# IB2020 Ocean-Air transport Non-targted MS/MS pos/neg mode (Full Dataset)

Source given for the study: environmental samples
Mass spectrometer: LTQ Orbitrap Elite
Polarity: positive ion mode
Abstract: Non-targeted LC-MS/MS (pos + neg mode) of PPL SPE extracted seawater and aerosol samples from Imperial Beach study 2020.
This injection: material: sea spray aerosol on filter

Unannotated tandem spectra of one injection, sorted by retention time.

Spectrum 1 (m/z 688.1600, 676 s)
big peaks (over 25%): [51.0718, 99.9592, 112.0899, 278.8032, 303.8665, 341.2696]

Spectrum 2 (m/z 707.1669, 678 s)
big peaks (over 25%): [707.1680]
mid-size peaks (5 to 25%): [62.9874, 229.1405, 309.7238, 423.1963]

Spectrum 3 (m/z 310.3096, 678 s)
big peaks (over 25%): [310.3097]
mid-size peaks (5 to 25%): [310.0682, 310.2571]
small peaks (up to 5%): [309.0702, 310.1291, 310.1590]

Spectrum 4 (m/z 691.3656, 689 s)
big peaks (over 25%): [691.3636]
small peaks (up to 5%): [55.0645, 99.0525, 112.0371, 131.9268, 149.8495, 208.7964, 235.8237, 235.8578, 269.1351, 299.1386, 343.1537, 352.0629, 366.9141, 406.4838, 407.8554, 472.7367, 497.2972, 519.3669, 525.8577, 531.2986, 571.4171]

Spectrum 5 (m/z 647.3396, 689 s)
big peaks (over 25%): [647.3309]
small peaks (up to 5%): [60.9115, 75.0186, 90.9551, 111.1217, 116.1142, 193.8576, 229.1389, 335.2161, 475.3362, 527.3842, 630.9322]

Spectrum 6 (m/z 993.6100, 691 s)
big peaks (over 25%): [993.6089]
mid-size peaks (5 to 25%): [313.2383, 481.2739, 535.3209, 681.3717]
small peaks (up to 5%): [83.1106, 152.0267, 242.8893, 262.8071, 457.4397, 692.7326, 818.4791, 970.6196, 973.7126]

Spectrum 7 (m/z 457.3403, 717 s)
big peaks (over 25%): [120.9657, 233.0908, 345.2156]
mid-size peaks (5 to 25%): [251.1014, 363.2256]

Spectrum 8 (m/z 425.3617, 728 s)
big peaks (over 25%): [425.3573]
mid-size peaks (5 to 25%): [79.0556, 119.0270, 155.0693, 233.1542, 247.7213, 277.2166, 357.1450]
small peaks (up to 5%): [67.0548, 169.1997, 205.2504, 316.3184]

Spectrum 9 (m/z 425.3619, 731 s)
big peaks (over 25%): [425.3559]
mid-size peaks (5 to 25%): [51.0205, 57.0001, 85.1010, 153.8794, 155.0692, 155.9086, 162.0862, 191.8751, 223.1286, 236.9144, 357.1468, 406.1057]

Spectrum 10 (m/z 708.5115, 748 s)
big peaks (over 25%): [495.2639, 551.3258, 607.3885]
mid-size peaks (5 to 25%): [439.2025]

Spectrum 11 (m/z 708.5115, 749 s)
big peaks (over 25%): [495.2640, 551.3263, 607.3872]
mid-size peaks (5 to 25%): [439.2019, 663.4506]
small peaks (up to 5%): [88.9238, 175.0920, 305.1699, 413.4561]

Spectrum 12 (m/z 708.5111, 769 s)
big peaks (over 25%): [495.2639, 551.3262]
mid-size peaks (5 to 25%): [292.1884, 439.2013, 607.3878]
small peaks (up to 5%): [120.0817, 186.1389]

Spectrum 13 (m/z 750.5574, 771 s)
big peaks (over 25%): [453.2180, 579.3574, 705.4971]
mid-size peaks (5 to 25%): [71.0855, 97.0302, 177.1794, 327.0771, 463.5367, 538.3123]
small peaks (up to 5%): [63.8931, 89.0587, 137.9076, 211.7958, 261.2524, 262.1726, 316.0626, 375.7663, 386.8759, 680.3915]

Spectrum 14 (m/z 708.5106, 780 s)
big peaks (over 25%): [495.2647, 551.3268, 607.3887]
mid-size peaks (5 to 25%): [439.1986]
small peaks (up to 5%): [104.1054, 290.9764, 527.0616]

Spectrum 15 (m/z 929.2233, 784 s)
big peaks (over 25%): [929.2212]
mid-size peaks (5 to 25%): [58.9015, 78.0302, 98.9540, 107.9608, 122.0480, 152.9233, 234.0836, 267.3300, 284.3531, 401.4027, 422.4102, 427.5263, 438.3782, 461.4298, 676.2218, 677.7166, 728.1728, 846.6613]

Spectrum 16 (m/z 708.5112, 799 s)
big peaks (over 25%): [495.2644, 551.3263, 607.3879]
mid-size peaks (5 to 25%): [439.2023]
small peaks (up to 5%): [116.1392, 144.0930, 253.0867, 485.5263]

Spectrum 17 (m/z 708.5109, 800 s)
big peaks (over 25%): [495.2645, 551.3260, 607.3884]
mid-size peaks (5 to 25%): [439.1996, 663.4512]

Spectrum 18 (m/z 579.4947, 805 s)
big peaks (over 25%): [579.4934]
mid-size peaks (5 to 25%): [327.0773, 453.2176]
small peaks (up to 5%): [83.0441, 139.0319, 142.9383, 149.9897, 212.0245, 270.2277, 296.2486, 296.2938, 298.0336, 310.3083, 322.8415, 333.9104, 338.8862, 419.3260, 426.8889, 436.7788, 496.1259, 545.1312]

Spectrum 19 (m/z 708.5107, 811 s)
big peaks (over 25%): [495.2634, 551.3260, 607.3885]
mid-size peaks (5 to 25%): [556.9947, 663.4467]
small peaks (up to 5%): [69.0465, 401.9588, 402.0219, 470.1385]

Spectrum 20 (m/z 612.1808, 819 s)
big peaks (over 25%): [91.0569, 167.0549, 239.0943, 241.0911, 299.0607, 301.0583, 355.0687, 356.0689, 357.0669]
mid-size peaks (5 to 25%): [93.0540, 114.0732, 149.0448, 169.0518, 221.0840, 240.0950, 268.9779, 270.9757, 285.0086, 286.0097, 287.0108, 288.9874, 300.0616, 303.0197, 304.0208, 305.0183, 344.9750, 346.9734, 373.0808, 374.0802, 375.0784, 417.0336, 418.9958, 419.9963, 420.9921]
small peaks (up to 5%): [92.0565, 223.0816]

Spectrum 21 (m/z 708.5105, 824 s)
big peaks (over 25%): [495.2642, 551.3256, 607.3888]
mid-size peaks (5 to 25%): [62.9348]
small peaks (up to 5%): [132.0458, 293.2263, 341.8064, 435.4516, 439.1979, 548.2327, 550.8184]

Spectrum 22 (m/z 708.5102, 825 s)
big peaks (over 25%): [495.2634, 551.3266, 607.3888]
mid-size peaks (5 to 25%): [439.2012, 663.4459]
small peaks (up to 5%): [618.9338]

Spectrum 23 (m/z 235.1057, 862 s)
big peaks (over 25%): [151.0385, 235.1061]
mid-size peaks (5 to 25%): [111.0532]
small peaks (up to 5%): [131.9738]

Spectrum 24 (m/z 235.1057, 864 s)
big peaks (over 25%): [151.0385, 235.1061]
mid-size peaks (5 to 25%): [111.0532]
small peaks (up to 5%): [131.9739, 217.1223]

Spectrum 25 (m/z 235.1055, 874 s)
big peaks (over 25%): [151.0386, 235.1061]
mid-size peaks (5 to 25%): [111.0532]
small peaks (up to 5%): [131.9738, 217.1584]

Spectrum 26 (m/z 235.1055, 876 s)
big peaks (over 25%): [151.0386, 235.1062]
mid-size peaks (5 to 25%): [111.0532]

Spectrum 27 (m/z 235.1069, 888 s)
big peaks (over 25%): [151.0386, 235.1062]
mid-size peaks (5 to 25%): [111.0532]
small peaks (up to 5%): [217.1219]

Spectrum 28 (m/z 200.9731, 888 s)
big peaks (over 25%): [90.0900, 98.9154, 118.9361, 122.0719, 129.8862, 133.0279, 145.1001, 159.0792, 159.1166, 173.0592, 173.0949, 176.0616, 177.0682, 177.9787, 194.9422, 194.9579, 195.9422]
mid-size peaks (5 to 25%): [53.9956]

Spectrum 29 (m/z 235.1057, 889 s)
big peaks (over 25%): [151.0385, 235.1061]
mid-size peaks (5 to 25%): [111.0531]
small peaks (up to 5%): [175.0749, 175.1105]

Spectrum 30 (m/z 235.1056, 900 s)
big peaks (over 25%): [151.0385, 235.1057]
mid-size peaks (5 to 25%): [111.0532]
small peaks (up to 5%): [217.1574]

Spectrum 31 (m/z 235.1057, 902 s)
big peaks (over 25%): [151.0387, 235.1060]
mid-size peaks (5 to 25%): [111.0533]

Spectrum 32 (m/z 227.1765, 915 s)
big peaks (over 25%): [100.1115, 209.1641, 227.1747]

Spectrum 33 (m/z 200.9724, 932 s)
big peaks (over 25%): [71.9921, 73.0668, 111.0003, 145.1002, 159.0809, 172.1266, 173.0590, 173.0958, 177.0697, 186.1352, 195.0819]
mid-size peaks (5 to 25%): [65.8857, 77.9129, 118.0387, 131.9321, 183.8552]

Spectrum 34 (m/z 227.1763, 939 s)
big peaks (over 25%): [100.1117, 209.1644, 227.1750]
